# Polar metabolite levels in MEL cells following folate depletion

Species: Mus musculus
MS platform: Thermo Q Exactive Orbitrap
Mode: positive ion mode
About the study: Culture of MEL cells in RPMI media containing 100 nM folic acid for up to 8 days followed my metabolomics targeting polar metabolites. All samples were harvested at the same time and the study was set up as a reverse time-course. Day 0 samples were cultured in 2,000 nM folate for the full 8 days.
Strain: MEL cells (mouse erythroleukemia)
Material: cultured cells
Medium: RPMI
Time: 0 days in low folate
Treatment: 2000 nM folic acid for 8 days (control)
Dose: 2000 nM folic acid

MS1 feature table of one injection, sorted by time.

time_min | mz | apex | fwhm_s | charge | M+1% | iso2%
11.92 | 651.106 | 2.7e5 | 14 | 1 | 31 | -
11.92 | 157.170 | 1.6e5 | 82 | - | - | -
11.92 | 638.144 | 1.5e5 | 12 | - | - | -
11.92 | 484.116 | 1.4e5 | 12 | 1 | 24 | -
11.92 | 257.153 | 1.3e5 | 33 | - | - | -
11.92 | 669.078 | 1.2e5 | 14 | - | - | -
11.92 | 150.979 | 9.5e4 | 9 | - | - | -
11.92 | 671.074 | 7.4e4 | 14 | - | - | -
11.92 | 214.099 | 6.4e4 | 51 | - | - | -
11.92 | 612.126 | 6.3e4 | 14 | - | - | -
11.95 | 590.089 | 5.6e5 | 16 | 1 | 18 | -
11.95 | 308.584 | 4.2e5 | 12 | - | - | -
11.95 | 259.092 | 2.1e5 | 9 | - | - | -
11.95 | 308.082 | 1.9e5 | 12 | - | - | -
11.95 | 326.056 | 1.2e5 | 12 | 2 | 26 | -
11.95 | 256.175 | 9.0e4 | 127 | - | - | -
12.03 | 544.903 | 8.7e4 | 15 | - | - | -
12.07 | 383.399 | 6.5e5 | 168 | - | - | -
12.07 | 523.971 | 6.3e5 | 15 | 1 | 20 | 11
12.07 | 499.002 | 4.6e5 | 15 | - | - | -
12.07 | 506.960 | 3.5e5 | 30 | - | - | -
12.07 | 522.921 | 3.3e5 | 14 | 1 | 13 | -
12.07 | 524.955 | 3.1e5 | 13 | 1 | 18 | 16
12.07 | 259.021 | 2.6e5 | 15 | - | - | -
12.07 | 540.933 | 1.6e5 | 14 | 1 | 19 | -
12.07 | 528.923 | 1.6e5 | 14 | 1 | 20 | 19
12.07 | 325.042 | 1.5e5 | 15 | - | - | -
12.07 | 97.029 | 1.3e5 | 16 | - | - | -
12.07 | 277.031 | 1.3e5 | 14 | - | - | -
12.07 | 578.924 | 1.2e5 | 14 | - | - | -
12.07 | 97.027 | 1.1e5 | 16 | - | - | -
12.07 | 537.898 | 1.1e5 | 15 | - | - | -
12.07 | 520.970 | 1.1e5 | 13 | 1 | 23 | 13
12.07 | 140.997 | 6.7e4 | 130 | - | - | -
12.07 | 340.268 | 6.7e4 | 72 | - | - | -
12.07 | 288.253 | 6.6e4 | 164 | - | - | -
12.07 | 585.932 | 6.4e4 | 12 | - | - | -
12.07 | 169.086 | 6.3e4 | 65 | - | - | -
12.07 | 212.085 | 6.3e4 | 35 | - | - | -
12.09 | 422.035 | 6.3e5 | 15 | 1 | 11 | 2
12.09 | 417.969 | 3.3e5 | 15 | - | - | -
12.09 | 405.009 | 3.3e5 | 16 | 1 | 13 | -
12.09 | 416.985 | 2.2e5 | 22 | - | - | -
12.09 | 253.102 | 8.3e4 | 20 | - | - | -
12.11 | 284.196 | 5.6e5 | 124 | - | - | -
12.11 | 245.076 | 2.0e5 | 16 | - | - | -
12.11 | 439.939 | 6.4e4 | 14 | - | - | -
12.11 | 212.087 | 6.1e4 | 12 | - | - | -
12.15 | 243.026 | 2.1e5 | 19 | - | - | -
12.15 | 225.015 | 1.2e5 | 19 | - | - | -
12.15 | 824.971 | 1.2e5 | 12 | - | - | -
12.15 | 434.996 | 6.6e4 | 16 | - | - | -
12.15 | 426.991 | 6.5e4 | 14 | - | - | -
12.19 | 384.966 | 1.0e5 | 34 | - | - | -
12.19 | 428.275 | 8.7e4 | 106 | - | - | -
12.19 | 98.984 | 6.9e4 | 21 | - | - | -
12.19 | 358.233 | 6.9e4 | 95 | - | - | -
12.19 | 378.949 | 6.7e4 | 17 | - | - | -
12.19 | 228.123 | 6.7e4 | 125 | - | - | -
12.21 | 269.211 | 7.5e4 | 182 | - | - | -
12.23 | 310.008 | 3.3e5 | 13 | - | - | -
12.23 | 419.976 | 2.2e5 | 16 | 1 | 12 | -
12.23 | 400.969 | 1.2e5 | 13 | - | - | -
12.23 | 340.019 | 1.2e5 | 36 | - | - | -
12.23 | 680.998 | 1.1e5 | 9 | - | - | -
12.23 | 127.039 | 8.3e4 | 21 | - | - | -
12.23 | 702.980 | 7.3e4 | 9 | - | - | -
12.24 | 362.985 | 4.9e5 | 15 | 1 | 7 | -
12.24 | 358.029 | 9.8e4 | 19 | - | - | -
12.24 | 292.982 | 9.7e4 | 14 | - | - | -
12.26 | 218.974 | 1.4e5 | 14 | - | - | -
12.26 | 260.001 | 8.9e4 | 12 | - | - | -
12.26 | 177.948 | 6.4e4 | 9 | - | - | -
12.26 | 142.938 | 6.4e4 | 16 | - | - | -
12.30 | 210.061 | 4.5e5 | 14 | - | - | -
12.30 | 297.056 | 4.1e5 | 15 | 1 | 18 | 14
12.30 | 212.164 | 7.2e4 | 185 | - | - | -
12.30 | 193.034 | 6.2e4 | 9 | - | - | -
12.32 | 372.237 | 1.4e5 | 95 | - | - | -
12.32 | 289.980 | 8.1e4 | 15 | - | - | -
12.34 | 256.030 | 6.6e5 | 13 | 1 | 12 | 11
12.34 | 276.195 | 6.0e5 | 350 | - | - | -
12.34 | 202.180 | 4.5e5 | 529 | - | - | -
12.34 | 128.107 | 3.8e5 | 529 | - | - | -
12.34 | 272.007 | 3.6e5 | 13 | 1 | 7 | -
12.34 | 364.202 | 1.8e5 | 14 | 2 | 31 | -
12.34 | 313.034 | 1.8e5 | 13 | - | - | -
12.34 | 522.987 | 1.7e5 | 14 | 1 | 26 | -
12.34 | 230.990 | 1.2e5 | 16 | - | - | -
12.34 | 274.040 | 1.2e5 | 14 | 1 | 26 | -
12.34 | 214.647 | 1.0e5 | 23 | - | - | -
12.34 | 546.987 | 7.4e4 | 16 | 1 | 17 | -
12.34 | 237.196 | 7.0e4 | 215 | - | - | -
12.36 | 507.961 | 1.4e5 | 14 | 1 | 18 | -
12.36 | 536.914 | 7.9e4 | 13 | - | - | -
12.38 | 371.013 | 5.4e5 | 14 | 1 | 9 | -
12.38 | 353.003 | 5.2e5 | 14 | 1 | 7 | -
12.38 | 404.025 | 4.1e5 | 19 | 1 | 11 | -
12.38 | 521.938 | 3.9e5 | 14 | 1 | 9 | -
12.38 | 562.965 | 1.2e5 | 16 | - | - | -
12.38 | 112.050 | 1.1e5 | 26 | - | - | -
12.38 | 384.077 | 9.6e4 | 16 | - | - | -
12.38 | 464.081 | 9.2e4 | 13 | - | - | -
12.38 | 228.232 | 8.3e4 | 191 | - | - | -
12.38 | 392.995 | 7.2e4 | 15 | - | - | -
12.38 | 543.920 | 6.9e4 | 19 | - | - | -
12.38 | 290.268 | 6.3e4 | 151 | - | - | -
12.42 | 236.998 | 9.6e4 | 33 | - | - | -
12.46 | 606.084 | 5.1e5 | 16 | 1 | 18 | -
12.52 | 324.058 | 6.2e4 | 27 | - | - | -
12.58 | 383.013 | 7.1e4 | 15 | - | - | -
12.58 | 401.024 | 7.0e4 | 14 | - | - | -
12.61 | 133.097 | 7.8e5 | 16 | 1 | 6 | -
12.61 | 369.249 | 7.0e5 | 23 | 1 | 19 | -
12.61 | 115.086 | 2.4e5 | 19 | - | - | -
12.61 | 744.770 | 2.1e5 | 16 | - | - | -
12.61 | 233.914 | 2.0e5 | 122 | - | - | -
12.61 | 744.679 | 1.9e5 | 19 | - | - | -
12.61 | 185.128 | 1.9e5 | 23 | 2 | 20 | -
12.61 | 202.647 | 1.6e5 | 19 | 2 | 23 | -
12.61 | 744.861 | 1.5e5 | 16 | - | - | -
12.61 | 407.985 | 1.1e5 | 21 | - | - | -
12.61 | 819.348 | 6.1e4 | 14 | - | - | -
12.63 | 404.286 | 8.2e4 | 18 | - | - | -
12.65 | 161.128 | 6.2e5 | 7 | - | - | -
12.65 | 818.946 | 7.6e4 | 19 | - | - | -
12.69 | 357.249 | 6.4e5 | 25 | 1 | 17 | -
12.69 | 744.589 | 2.0e5 | 16 | - | - | -
12.69 | 179.128 | 1.6e5 | 28 | - | - | -
12.69 | 744.953 | 1.2e5 | 21 | - | - | -
12.73 | 424.102 | 7.5e4 | 12 | 1 | 14 | -
12.81 | 145.985 | 1.1e5 | 232 | - | - | -
12.85 | 144.102 | 5.2e5 | 19 | 1 | 9 | -
12.85 | 189.134 | 1.8e5 | 21 | - | - | -
12.85 | 988.821 | 9.2e4 | 14 | - | - | -
12.93 | 526.997 | 3.8e5 | 13 | 1 | 10 | -
12.93 | 988.527 | 1.1e5 | 18 | - | - | -
12.95 | 328.057 | 2.0e5 | 11 | - | - | -
12.95 | 548.966 | 1.0e5 | 13 | - | - | -
12.97 | 340.063 | 4.0e5 | 13 | 1 | 13 | 9
12.97 | 172.133 | 3.5e5 | 500 | - | - | -
12.97 | 243.157 | 2.4e5 | 23 | 2 | 28 | -
12.97 | 988.586 | 1.1e5 | 9 | - | - | -
12.97 | 309.079 | 9.1e4 | 10 | - | - | -
12.97 | 390.958 | 8.7e4 | 31 | - | - | -
12.97 | 182.023 | 7.7e4 | 148 | - | - | -
13.00 | 583.926 | 2.0e5 | 20 | - | - | -
13.00 | 247.165 | 8.9e4 | 216 | - | - | -
13.00 | 988.467 | 8.2e4 | 13 | - | - | -
13.00 | 177.033 | 6.7e4 | 11 | - | - | -
13.00 | 212.091 | 6.6e4 | 11 | - | - | -
13.00 | 988.703 | 6.3e4 | 28 | - | - | -
13.02 | 545.965 | 5.8e5 | 14 | 1 | 29 | 22
13.04 | 561.944 | 7.5e5 | 18 | 1 | 11 | -
13.04 | 563.977 | 4.5e5 | 18 | 1 | 24 | 14
13.04 | 586.993 | 1.7e5 | 18 | 1 | 35 | -
13.04 | 127.061 | 1.5e5 | 30 | - | - | -
13.04 | 562.993 | 1.5e5 | 14 | - | - | -
13.04 | 988.760 | 9.6e4 | 7 | - | - | -
13.04 | 988.881 | 9.6e4 | 12 | - | - | -
13.04 | 262.050 | 7.3e4 | 11 | - | - | -
13.05 | 372.035 | 2.2e5 | 13 | 1 | 12 | 16
13.05 | 545.982 | 2.0e5 | 16 | - | - | -
13.07 | 152.057 | 1.4e5 | 32 | - | - | -
13.09 | 444.031 | 3.5e5 | 23 | 1 | 12 | -
13.14 | 598.067 | 2.3e5 | 14 | 1 | 21 | -
13.14 | 405.009 | 2.1e5 | 13 | 1 | 7 | -
13.14 | 364.065 | 9.9e4 | 30 | - | - | -
13.19 | 257.153 | 1.2e5 | 18 | - | - | -
13.27 | 477.063 | 1.4e5 | 12 | 1 | 18 | -
13.29 | 255.097 | 7.0e5 | 39 | - | - | -
13.29 | 714.475 | 5.5e5 | 39 | 2 | 79 | -
13.29 | 779.518 | 4.5e5 | 34 | - | - | -
13.29 | 102.128 | 2.8e5 | 263 | - | - | -
13.29 | 779.791 | 2.6e5 | 42 | - | - | -
13.29 | 714.392 | 2.5e5 | 36 | - | - | -
13.29 | 779.882 | 2.3e5 | 22 | - | - | -
13.29 | 857.469 | 1.9e5 | 21 | - | - | -
13.29 | 857.368 | 1.7e5 | 36 | - | - | -
13.29 | 247.093 | 1.6e5 | 60 | - | - | -
13.29 | 659.748 | 1.6e5 | 10 | - | - | -
13.29 | 659.901 | 1.4e5 | 16 | - | - | -
13.29 | 779.973 | 1.3e5 | 18 | - | - | -
13.29 | 659.979 | 9.9e4 | 25 | - | - | -
13.29 | 952.633 | 9.3e4 | 10 | - | - | -
13.29 | 659.670 | 9.0e4 | 13 | - | - | -
13.29 | 660.056 | 8.9e4 | 7 | - | - | -
13.29 | 176.092 | 6.3e4 | 159 | - | - | -
13.32 | 714.558 | 7.2e5 | 40 | 3 | 94 | -
13.32 | 659.594 | 7.6e4 | 9 | - | - | -
13.34 | 857.569 | 1.7e5 | 30 | - | - | -
13.34 | 857.769 | 7.1e4 | 10 | - | - | -
13.37 | 779.609 | 4.2e5 | 28 | - | - | -
13.37 | 779.426 | 4.1e5 | 31 | - | - | -
13.37 | 779.335 | 2.4e5 | 24 | - | - | -
13.37 | 256.100 | 8.1e4 | 32 | - | - | -
13.37 | 714.306 | 7.5e4 | 6 | - | - | -
13.39 | 715.059 | 3.0e5 | 37 | - | - | -
13.39 | 857.669 | 9.9e4 | 33 | - | - | -
13.42 | 715.225 | 1.3e5 | 6 | - | - | -
